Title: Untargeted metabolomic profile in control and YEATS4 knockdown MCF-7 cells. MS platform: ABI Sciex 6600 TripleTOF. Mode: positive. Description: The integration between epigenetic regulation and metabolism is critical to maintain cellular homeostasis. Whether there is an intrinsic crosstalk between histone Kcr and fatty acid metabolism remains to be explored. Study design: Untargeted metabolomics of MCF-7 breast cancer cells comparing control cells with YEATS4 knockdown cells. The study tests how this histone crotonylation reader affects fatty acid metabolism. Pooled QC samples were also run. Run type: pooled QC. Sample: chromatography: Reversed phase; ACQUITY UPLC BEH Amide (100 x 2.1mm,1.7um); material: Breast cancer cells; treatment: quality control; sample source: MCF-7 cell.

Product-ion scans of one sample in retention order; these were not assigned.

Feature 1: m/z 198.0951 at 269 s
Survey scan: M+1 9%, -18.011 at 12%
m/z 138.070 (I=100.0) m/z 110.073 (I=6.8) m/z 98.979 (I=30.9) m/z 96.059 (I=98.4)

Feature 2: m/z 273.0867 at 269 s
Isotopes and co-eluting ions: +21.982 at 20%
m/z 204.042 (I=12.7) m/z 158.093 (I=12.7) m/z 141.989 (I=19.1) m/z 100.974 (I=12.7) m/z 98.978 (I=100.0) m/z 97.993 (I=19.1) m/z 83.000 (I=12.7) m/z 69.072 (I=12.7) m/z 61.009 (I=6.4) m/z 56.968 (I=6.4)

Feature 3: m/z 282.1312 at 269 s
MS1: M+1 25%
m/z 240.999 (I=10.0) m/z 150.083 (I=100.0) m/z 98.976 (I=42.3)

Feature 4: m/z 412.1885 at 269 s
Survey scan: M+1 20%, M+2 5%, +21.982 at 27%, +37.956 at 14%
m/z 286.038 (I=100.0) m/z 269.128 (I=22.1) m/z 182.085 (I=29.4) m/z 169.067 (I=13.3) m/z 136.080 (I=17.7) m/z 132.106 (I=8.9) m/z 116.071 (I=13.3) m/z 98.980 (I=8.9) m/z 74.062 (I=8.9) m/z 60.046 (I=13.3)

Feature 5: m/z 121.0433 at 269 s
m/z 104.058 (I=39.7) m/z 103.097 (I=10.4) m/z 92.060 (I=20.9) m/z 78.041 (I=26.1) m/z 77.041 (I=20.9) m/z 60.083 (I=100.0) m/z 58.066 (I=48.8) m/z 45.033 (I=10.4) m/z 44.051 (I=10.4) m/z 43.057 (I=15.6)

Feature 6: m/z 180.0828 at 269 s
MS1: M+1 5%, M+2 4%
m/z 138.070 (I=68.0) m/z 110.073 (I=27.2) m/z 98.976 (I=13.6) m/z 96.058 (I=68.0) m/z 60.991 (I=13.6) m/z 60.074 (I=13.6) m/z 56.965 (I=100.0) m/z 55.054 (I=27.2) m/z 45.033 (I=27.2) m/z 43.017 (I=13.6)

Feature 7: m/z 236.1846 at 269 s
m/z 138.073 (I=50.0) m/z 124.061 (I=50.0) m/z 120.083 (I=100.0) m/z 89.111 (I=50.0) m/z 86.103 (I=50.0) m/z 84.083 (I=50.0) m/z 64.009 (I=25.0) m/z 56.963 (I=25.0) m/z 45.032 (I=25.0) m/z 43.018 (I=50.0)

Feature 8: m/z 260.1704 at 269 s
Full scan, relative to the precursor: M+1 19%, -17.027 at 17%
m/z 130.056 (I=4.9) m/z 98.976 (I=100.0) m/z 86.098 (I=12.2) m/z 84.047 (I=5.0) m/z 83.062 (I=5.0)

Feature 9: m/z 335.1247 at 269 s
m/z 335.121 (I=100.0) m/z 289.112 (I=39.4) m/z 204.036 (I=35.0) m/z 176.080 (I=8.5) m/z 174.066 (I=6.8) m/z 160.048 (I=16.3) m/z 159.102 (I=6.8) m/z 128.054 (I=19.3) m/z 98.976 (I=19.5) m/z 91.061 (I=5.1)

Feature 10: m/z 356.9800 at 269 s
m/z 335.115 (I=100.0) m/z 289.112 (I=49.6) m/z 257.976 (I=33.1) m/z 256.984 (I=49.6) m/z 256.036 (I=33.1) m/z 254.010 (I=33.1) m/z 228.044 (I=33.1) m/z 214.961 (I=33.1) m/z 204.038 (I=49.6) m/z 142.944 (I=33.1)

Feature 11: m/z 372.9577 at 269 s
m/z 332.040 (I=29.9) m/z 313.067 (I=44.8) m/z 270.913 (I=29.9) m/z 244.022 (I=74.8) m/z 226.009 (I=29.9) m/z 218.954 (I=29.9) m/z 214.961 (I=100.0) m/z 112.919 (I=14.9) m/z 100.001 (I=14.9) m/z 98.979 (I=29.9)

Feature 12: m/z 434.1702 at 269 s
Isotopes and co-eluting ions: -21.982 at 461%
m/z 303.146 (I=75.0) m/z 286.117 (I=50.0) m/z 271.102 (I=100.0) m/z 256.975 (I=50.0) m/z 253.086 (I=50.0) m/z 245.026 (I=50.0) m/z 244.033 (I=50.0) m/z 86.095 (I=25.0) m/z 58.961 (I=25.0) m/z 47.070 (I=25.0)

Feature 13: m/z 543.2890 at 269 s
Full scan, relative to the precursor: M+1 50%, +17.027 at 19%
m/z 438.965 (I=40.0) m/z 376.157 (I=80.0) m/z 269.121 (I=100.0) m/z 231.104 (I=40.0) m/z 229.168 (I=40.0) m/z 213.098 (I=60.0) m/z 182.087 (I=60.0) m/z 169.090 (I=20.0) m/z 167.115 (I=20.0) m/z 74.039 (I=20.0)

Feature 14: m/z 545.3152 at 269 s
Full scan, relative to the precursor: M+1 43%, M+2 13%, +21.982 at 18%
m/z 504.197 (I=22.9) m/z 357.189 (I=57.4) m/z 329.199 (I=22.9) m/z 328.050 (I=22.9) m/z 258.116 (I=100.0) m/z 240.108 (I=45.9) m/z 238.191 (I=22.9) m/z 189.128 (I=22.9) m/z 132.106 (I=22.9) m/z 56.944 (I=11.5)

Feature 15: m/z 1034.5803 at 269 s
m/z 609.353 (I=100.0) m/z 370.963 (I=100.0) m/z 329.199 (I=50.0) m/z 309.158 (I=50.0) m/z 291.210 (I=50.0) m/z 275.792 (I=50.0) m/z 229.224 (I=50.0) m/z 223.744 (I=50.0) m/z 112.006 (I=50.0) m/z 45.004 (I=50.0)

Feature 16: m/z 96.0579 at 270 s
m/z 71.990 (I=85.7) m/z 70.096 (I=85.7) m/z 69.042 (I=100.0) m/z 68.029 (I=85.7) m/z 66.886 (I=85.7) m/z 61.958 (I=85.7) m/z 60.985 (I=85.7) m/z 56.895 (I=85.7) m/z 55.063 (I=85.7) m/z 54.067 (I=85.7)

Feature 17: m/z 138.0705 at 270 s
m/z 96.059 (I=100.0) m/z 95.011 (I=50.0) m/z 94.070 (I=50.0) m/z 92.058 (I=100.0) m/z 78.034 (I=50.0) m/z 69.047 (I=50.0) m/z 54.084 (I=50.0) m/z 44.054 (I=42.8) m/z 43.020 (I=42.8) m/z 42.034 (I=42.8)

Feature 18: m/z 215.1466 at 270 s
m/z 154.935 (I=7.9) m/z 98.979 (I=7.2) m/z 70.067 (I=100.0)

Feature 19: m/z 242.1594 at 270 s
m/z 99.979 (I=22.8) m/z 98.979 (I=100.0) m/z 83.063 (I=7.7) m/z 70.068 (I=13.3)

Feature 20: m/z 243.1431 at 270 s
m/z 142.043 (I=15.6) m/z 102.974 (I=15.6) m/z 100.973 (I=39.1) m/z 99.981 (I=15.6) m/z 98.976 (I=100.0) m/z 86.099 (I=15.6) m/z 84.046 (I=15.6) m/z 81.992 (I=7.8) m/z 71.944 (I=7.8) m/z 56.965 (I=7.8)

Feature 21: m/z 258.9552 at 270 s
m/z 156.031 (I=16.9) m/z 154.937 (I=16.9) m/z 112.919 (I=16.9) m/z 111.100 (I=8.4) m/z 110.079 (I=8.4) m/z 100.976 (I=16.9) m/z 99.983 (I=16.9) m/z 98.978 (I=100.0) m/z 97.911 (I=8.4) m/z 56.968 (I=8.4)

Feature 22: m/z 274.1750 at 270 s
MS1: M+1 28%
m/z 214.096 (I=70.9) m/z 168.094 (I=32.7) m/z 142.068 (I=21.8) m/z 124.055 (I=21.8) m/z 113.060 (I=21.8) m/z 111.009 (I=32.7) m/z 98.976 (I=54.5) m/z 86.100 (I=21.8) m/z 82.999 (I=32.7) m/z 71.049 (I=100.0)

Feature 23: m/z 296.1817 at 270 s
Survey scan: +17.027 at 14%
m/z 132.103 (I=28.3) m/z 86.098 (I=100.0)

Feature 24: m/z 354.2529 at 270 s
m/z 354.255 (I=100.0) m/z 274.019 (I=40.0) m/z 256.975 (I=60.0) m/z 241.174 (I=40.0) m/z 199.975 (I=40.0) m/z 156.087 (I=40.0) m/z 132.103 (I=60.0) m/z 127.066 (I=40.0) m/z 86.098 (I=40.0) m/z 59.047 (I=40.0)

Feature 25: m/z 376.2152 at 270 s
m/z 335.141 (I=35.5) m/z 256.966 (I=14.2) m/z 204.040 (I=100.0) m/z 147.017 (I=7.1) m/z 116.073 (I=7.1) m/z 98.978 (I=14.2) m/z 92.019 (I=7.1) m/z 87.027 (I=14.2) m/z 86.100 (I=7.1) m/z 70.070 (I=7.1)

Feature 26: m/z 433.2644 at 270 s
m/z 433.266 (I=100.0) m/z 332.038 (I=60.0) m/z 260.207 (I=80.0) m/z 244.028 (I=60.0) m/z 147.114 (I=100.0) m/z 139.178 (I=40.0) m/z 129.105 (I=80.0) m/z 104.052 (I=40.0) m/z 86.098 (I=100.0) m/z 84.083 (I=40.0)

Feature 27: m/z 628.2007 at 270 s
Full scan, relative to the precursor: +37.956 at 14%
m/z 628.207 (I=100.0) m/z 568.033 (I=40.2) m/z 447.142 (I=20.1) m/z 433.281 (I=20.1) m/z 433.105 (I=20.1) m/z 348.861 (I=20.1) m/z 298.952 (I=20.1) m/z 147.119 (I=40.2) m/z 86.105 (I=20.1) m/z 74.082 (I=20.1)

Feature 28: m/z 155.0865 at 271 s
m/z 155.089 (I=100.0) m/z 110.091 (I=66.7) m/z 109.085 (I=66.7) m/z 96.073 (I=66.7) m/z 95.063 (I=100.0) m/z 71.955 (I=33.3) m/z 69.034 (I=33.3) m/z 68.053 (I=33.3) m/z 56.052 (I=33.3) m/z 49.921 (I=33.3)

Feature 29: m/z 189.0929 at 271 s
m/z 106.965 (I=42.3) m/z 86.100 (I=100.0) m/z 69.074 (I=14.1) m/z 62.976 (I=42.3) m/z 56.946 (I=14.1) m/z 56.047 (I=14.1) m/z 54.005 (I=14.1) m/z 44.050 (I=14.1) m/z 43.019 (I=14.1) m/z 41.042 (I=14.1)

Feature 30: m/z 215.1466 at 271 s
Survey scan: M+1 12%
m/z 154.934 (I=5.6) m/z 98.976 (I=8.3) m/z 70.066 (I=100.0)
